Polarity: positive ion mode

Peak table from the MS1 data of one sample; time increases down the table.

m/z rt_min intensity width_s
240.894 15.42 1.0e1 3
109.520 15.42 9.1e0 7
701.679 15.42 6.1e0 5
138.979 15.43 3.5e1 2
650.658 15.43 3.0e1 7
182.193 15.43 1.7e1 16
495.473 15.43 1.3e1 3
383.283 15.43 9.8e0 4
103.959 15.44 2.1e1 2
354.938 15.44 2.0e1 3
588.561 15.45 3.9e1 9
165.997 15.45 3.4e1 26
583.607 15.45 1.4e1 2
668.599 15.45 1.1e1 5
554.573 15.46 3.7e1 3
520.495 15.46 2.9e1 8
302.906 15.46 1.4e1 3
146.986 15.47 3.7e1 9
610.617 15.47 3.3e1 5
508.488 15.47 3.3e1 5
546.507 15.47 3.3e1 7
646.645 15.47 2.8e1 5
569.592 15.47 1.6e1 3
454.452 15.47 1.2e1 7
576.545 15.47 4.4e1 6
638.674 15.47 2.1e1 5
597.624 15.47 2.0e1 4
156.999 15.47 1.6e1 4
622.639 15.48 4.2e1 9
102.130 15.48 1.9e1 9
556.570 15.48 1.4e1 4
716.716 15.48 1.1e1 6
606.599 15.49 3.7e1 17
560.527 15.49 3.5e1 11
563.537 15.49 1.9e1 5
178.996 15.49 1.7e1 6
613.561 15.49 1.3e1 3
663.478 15.49 1.1e1 5
505.473 15.49 8.8e0 2
551.545 15.50 2.8e1 5
516.459 15.50 1.9e1 6
589.560 15.50 1.6e1 4
301.148 15.50 1.4e1 4
554.563 15.51 4.3e1 3
558.514 15.51 2.0e1 4
241.891 15.52 4.2e1 13
624.645 15.52 3.1e1 7
494.479 15.52 2.7e1 8
492.466 15.52 1.8e1 5
110.522 15.52 1.2e1 16
482.480 15.53 3.0e1 6
688.683 15.53 1.9e1 3
586.532 15.53 1.9e1 3
163.995 15.53 1.8e1 8
487.371 15.53 1.3e1 5
244.896 15.53 1.1e1 5
508.498 15.53 3.9e1 9
630.600 15.53 2.6e1 4
313.916 15.53 2.3e1 10
715.194 15.53 2.1e1 8
609.612 15.53 2.0e1 6
244.890 15.53 1.6e1 6
242.891 15.53 1.3e1 4
185.986 15.53 1.1e1 8
513.517 15.53 1.1e1 4
574.546 15.54 3.3e1 4
616.579 15.54 2.9e1 10
521.495 15.54 1.5e1 2
105.960 15.54 1.3e1 4
678.702 15.54 1.3e1 3
109.524 15.54 1.2e1 10
590.575 15.55 4.4e1 6
634.630 15.55 4.1e1 6
588.549 15.55 3.3e1 5
650.666 15.55 2.5e1 5
579.576 15.55 2.1e1 5
606.589 15.56 3.8e1 3
596.617 15.56 3.7e1 9
156.993 15.56 2.3e1 8
565.564 15.56 2.0e1 3
587.528 15.56 1.0e1 5
522.511 15.57 4.1e1 3
636.649 15.57 3.8e1 11
114.018 15.57 2.1e1 11
109.023 15.57 9.1e0 7
578.573 15.58 4.4e1 7
518.483 15.58 2.1e1 7
528.556 15.58 1.6e1 3
716.193 15.58 7.5e0 4
520.492 15.58 4.1e1 3
593.583 15.58 2.8e1 11
660.653 15.58 2.4e1 3
600.560 15.58 1.7e1 4
704.707 15.58 1.7e1 6
470.473 15.58 1.4e1 4
300.890 15.58 1.3e1 4
102.089 15.58 1.3e1 9
102.512 15.58 9.6e0 3
284.918 15.59 3.0e1 7
246.878 15.59 1.2e1 7
159.974 15.59 1.1e1 5
539.543 15.60 2.5e1 9
549.512 15.60 1.7e1 5
673.642 15.60 1.3e1 5
456.460 15.60 1.3e1 4
391.315 15.60 1.0e1 4
633.628 15.61 2.5e1 10
630.584 15.61 2.5e1 5
581.600 15.61 2.4e1 7
569.580 15.61 1.8e1 3
480.458 15.61 1.7e1 4
535.515 15.61 1.3e1 3
693.704 15.61 1.1e1 7
524.521 15.62 4.1e1 3
581.593 15.62 2.3e1 7
304.897 15.62 8.1e0 7
113.968 15.63 4.2e1 35
525.521 15.63 2.7e1 3
137.967 15.63 1.5e1 3
163.996 15.63 1.3e1 3
713.692 15.63 1.0e1 4
658.632 15.64 3.0e1 8
142.994 15.64 2.8e1 5
674.663 15.64 2.4e1 10
589.568 15.64 2.0e1 3
692.694 15.64 1.9e1 4
587.548 15.64 1.3e1 4
600.568 15.64 3.2e1 4
660.637 15.64 2.8e1 7
644.622 15.64 2.7e1 7
103.958 15.64 2.1e1 12
523.517 15.64 1.9e1 7
545.495 15.64 1.4e1 7
170.108 15.64 1.2e1 5
486.511 15.64 1.1e1 6
443.343 15.64 1.1e1 5
709.673 15.64 9.1e0 3
170.987 15.64 6.3e0 4
588.552 15.65 4.1e1 3
526.541 15.65 3.4e1 6
616.579 15.65 3.1e1 7
537.517 15.65 2.6e1 4
605.591 15.65 2.5e1 6
492.464 15.65 2.0e1 4
569.593 15.65 1.9e1 5
598.629 15.65 1.8e1 4
302.896 15.65 1.4e1 4
178.994 15.65 1.1e1 5
687.669 15.65 1.1e1 7
354.954 15.65 1.0e1 6
636.643 15.66 4.6e1 8
574.545 15.66 3.6e1 5
145.962 15.66 3.4e1 10
563.547 15.66 2.4e1 8
706.707 15.66 1.4e1 2
716.217 15.66 1.1e1 7
728.714 15.66 1.1e1 4
553.550 15.67 3.2e1 3
577.559 15.67 2.8e1 4
607.599 15.67 2.3e1 6
185.995 15.67 1.4e1 4
541.545 15.67 1.3e1 5
606.606 15.68 4.7e1 4
624.644 15.68 4.1e1 6
610.628 15.68 3.9e1 6
602.572 15.68 3.6e1 10
644.614 15.68 3.0e1 11
511.503 15.68 2.5e1 8
609.611 15.68 2.2e1 4
595.617 15.68 2.0e1 8
688.692 15.68 2.0e1 9
136.025 15.68 1.5e1 7
146.988 15.69 3.2e1 4
635.634 15.69 1.8e1 3
429.418 15.69 1.3e1 3
602.564 15.69 3.5e1 6
662.657 15.69 3.5e1 7
561.527 15.69 1.9e1 5
670.631 15.69 1.8e1 7
513.531 15.69 1.6e1 4
468.448 15.69 1.3e1 5
256.928 15.69 1.3e1 6
454.440 15.69 1.1e1 4
244.888 15.69 9.1e0 7
568.579 15.70 4.1e1 4
630.604 15.70 3.0e1 4
245.886 15.70 2.7e1 3
597.610 15.70 2.3e1 5
100.963 15.70 1.2e1 6
109.021 15.70 6.1e0 6
620.610 15.71 4.7e1 6
646.629 15.71 3.2e1 7
842.532 15.71 2.5e1 4
927.240 15.71 2.1e1 8
182.197 15.71 1.4e1 8
632.609 15.72 4.3e1 6
534.502 15.72 3.4e1 9
702.698 15.72 2.2e1 5
686.667 15.72 1.9e1 4
744.760 15.72 7.6e0 5
763.442 15.73 4.5e1 4
520.493 15.73 3.2e1 5
704.703 15.73 2.0e1 5
657.621 15.73 1.5e1 5
510.503 15.74 4.2e1 16
494.477 15.74 2.3e1 6
558.496 15.75 2.2e1 5
245.881 15.75 2.1e1 4
688.668 15.75 2.1e1 4
600.546 15.75 2.0e1 4
224.993 15.75 1.2e1 5
508.491 15.75 3.5e1 3
138.980 15.75 2.5e1 3
659.639 15.75 1.9e1 8
587.535 15.75 1.6e1 3
244.892 15.75 1.1e1 4
443.338 15.75 1.0e1 3
582.595 15.76 4.5e1 3
146.985 15.76 3.4e1 16
546.512 15.76 2.3e1 4
523.501 15.76 2.1e1 4
507.486 15.76 1.2e1 5
626.532 15.76 8.7e0 4
539.545 15.77 2.7e1 11
586.535 15.77 2.5e1 4
663.669 15.77 2.1e1 5
518.476 15.77 1.6e1 17
149.027 15.77 1.5e1 9
124.090 15.77 1.4e1 5
522.514 15.78 4.3e1 4
621.618 15.78 2.9e1 10
384.357 15.78 2.3e1 4
142.991 15.78 2.2e1 6
718.717 15.78 1.6e1 6
242.891 15.78 8.7e0 5
607.600 15.79 3.7e1 11
525.520 15.79 2.3e1 4
672.638 15.79 2.1e1 5
393.224 15.79 2.0e1 6
617.583 15.79 1.9e1 3
117.967 15.79 9.1e0 8
574.539 15.80 4.4e1 5
560.521 15.80 3.5e1 13
619.584 15.80 2.7e1 4
112.970 15.80 7.1e0 6
649.644 15.80 2.7e1 7
614.564 15.80 2.6e1 4
609.619 15.80 2.6e1 5
500.523 15.80 1.5e1 9
149.937 15.80 1.0e1 4
109.521 15.80 6.4e0 5
553.556 15.81 3.4e1 5
565.557 15.81 3.2e1 3
624.660 15.81 3.0e1 4
182.193 15.81 1.8e1 7
102.091 15.81 1.8e1 4
700.659 15.81 1.5e1 5
301.142 15.81 5.1e0 4
522.504 15.82 4.2e1 21
510.515 15.82 3.5e1 6
556.585 15.82 1.9e1 6
527.541 15.82 1.8e1 9
704.712 15.82 1.7e1 3
304.896 15.82 1.0e1 4
648.640 15.83 3.9e1 12
661.649 15.83 2.5e1 9
103.961 15.83 2.2e1 5
927.237 15.83 1.6e1 3
720.709 15.83 1.5e1 7
217.107 15.83 8.2e0 4
632.612 15.84 4.4e1 5
678.681 15.84 2.5e1 3
413.274 15.84 1.8e1 3
598.520 15.84 1.2e1 4
734.750 15.84 1.2e1 4
171.145 15.84 8.1e0 4
652.662 15.85 3.1e1 2
102.131 15.85 2.6e1 14
624.643 15.86 3.7e1 4
138.981 15.86 2.6e1 8
589.562 15.86 2.3e1 11
163.995 15.86 1.8e1 5
519.461 15.86 1.3e1 3
241.890 15.86 3.3e1 12
572.515 15.86 2.6e1 7
570.465 15.86 1.6e1 5
634.631 15.87 4.7e1 7
113.017 15.87 4.1e1 4
674.667 15.87 3.3e1 4
577.550 15.87 2.7e1 9
546.510 15.87 2.5e1 6
547.504 15.87 1.7e1 5
603.564 15.88 2.4e1 6
558.500 15.88 2.0e1 9
470.472 15.88 1.4e1 8
178.996 15.88 1.1e1 4
101.012 15.89 1.8e1 10
103.957 15.89 1.7e1 3
114.019 15.89 1.4e1 8
689.686 15.89 1.2e1 8
504.451 15.89 1.2e1 9
159.969 15.89 6.1e0 6
526.534 15.90 4.4e1 21
141.001 15.90 3.9e1 10
496.496 15.90 3.2e1 7
521.505 15.90 1.5e1 5
928.244 15.90 1.3e1 4
136.024 15.90 1.3e1 8
487.392 15.90 1.0e1 6
339.348 15.91 3.1e1 5
145.961 15.91 3.0e1 7
520.495 15.91 2.7e1 15
597.627 15.91 1.9e1 4
137.973 15.91 1.4e1 3
282.907 15.91 9.1e0 4
242.895 15.91 8.1e0 7
540.559 15.91 4.5e1 6
605.600 15.91 2.5e1 5
506.474 15.91 2.2e1 9
575.543 15.91 2.0e1 13
497.477 15.91 1.5e1 4
484.492 15.92 1.9e1 4
700.666 15.92 1.9e1 4
110.522 15.92 1.4e1 12
567.562 15.93 3.6e1 7
630.613 15.93 3.3e1 9
628.587 15.93 3.0e1 4
186.987 15.93 3.0e1 3
537.514 15.93 2.3e1 5
714.688 15.93 1.4e1 6
616.582 15.94 4.7e1 9
648.644 15.94 4.3e1 4
574.539 15.94 3.4e1 5
508.488 15.94 3.0e1 6
690.696 15.94 3.0e1 4
715.189 15.94 2.9e1 10
140.965 15.94 2.3e1 9
621.627 15.94 2.3e1 4
163.994 15.94 1.4e1 7
534.510 15.95 3.7e1 5
674.658 15.95 3.5e1 10
103.963 15.95 2.2e1 5
561.530 15.95 1.9e1 4
142.991 15.95 1.7e1 3
124.091 15.95 1.0e1 4
618.603 15.96 4.6e1 8
662.677 15.96 2.7e1 4
596.614 15.97 4.7e1 7
510.516 15.97 4.1e1 9
498.501 15.97 3.3e1 7
715.209 15.97 2.5e1 4
494.828 15.97 1.4e1 4
704.579 15.97 7.1e0 3
146.987 15.97 3.6e1 11
688.687 15.97 2.2e1 5
637.636 15.97 2.1e1 4
581.584 15.98 3.3e1 7
690.685 15.98 2.4e1 6
569.594 15.98 2.0e1 6
542.566 15.98 2.0e1 3
468.463 15.98 1.1e1 3
632.617 15.99 4.6e1 11
586.547 15.99 2.4e1 5
215.134 15.99 1.3e1 6
629.592 15.99 1.3e1 5
137.966 15.99 1.1e1 5
438.385 15.99 1.0e1 5
593.585 16.00 4.4e1 12
664.666 16.00 3.1e1 3
617.590 16.00 2.1e1 6
611.619 16.00 2.0e1 4
591.568 16.00 2.0e1 4
701.697 16.00 1.0e1 5
576.560 16.01 4.6e1 4
662.656 16.01 3.3e1 7
186.989 16.01 3.0e1 4
406.329 16.01 2.8e1 8
692.709 16.01 2.0e1 6
718.739 16.01 1.4e1 5
526.532 16.02 4.4e1 4
638.661 16.02 3.9e1 7
644.611 16.02 3.6e1 3
560.523 16.02 3.1e1 7
511.508 16.02 1.9e1 8
339.354 16.02 1.9e1 5
182.199 16.02 1.8e1 4
441.327 16.02 1.3e1 5
410.259 16.02 8.1e0 4
636.646 16.02 4.1e1 8
557.533 16.02 1.7e1 4
742.702 16.02 9.1e0 4
534.516 16.03 3.6e1 3
563.543 16.03 2.4e1 5
672.651 16.03 2.0e1 5
585.601 16.03 1.8e1 4
499.517 16.03 1.2e1 7
456.454 16.03 8.1e0 5
610.625 16.04 4.3e1 18
146.983 16.04 3.7e1 4
649.647 16.04 2.9e1 10
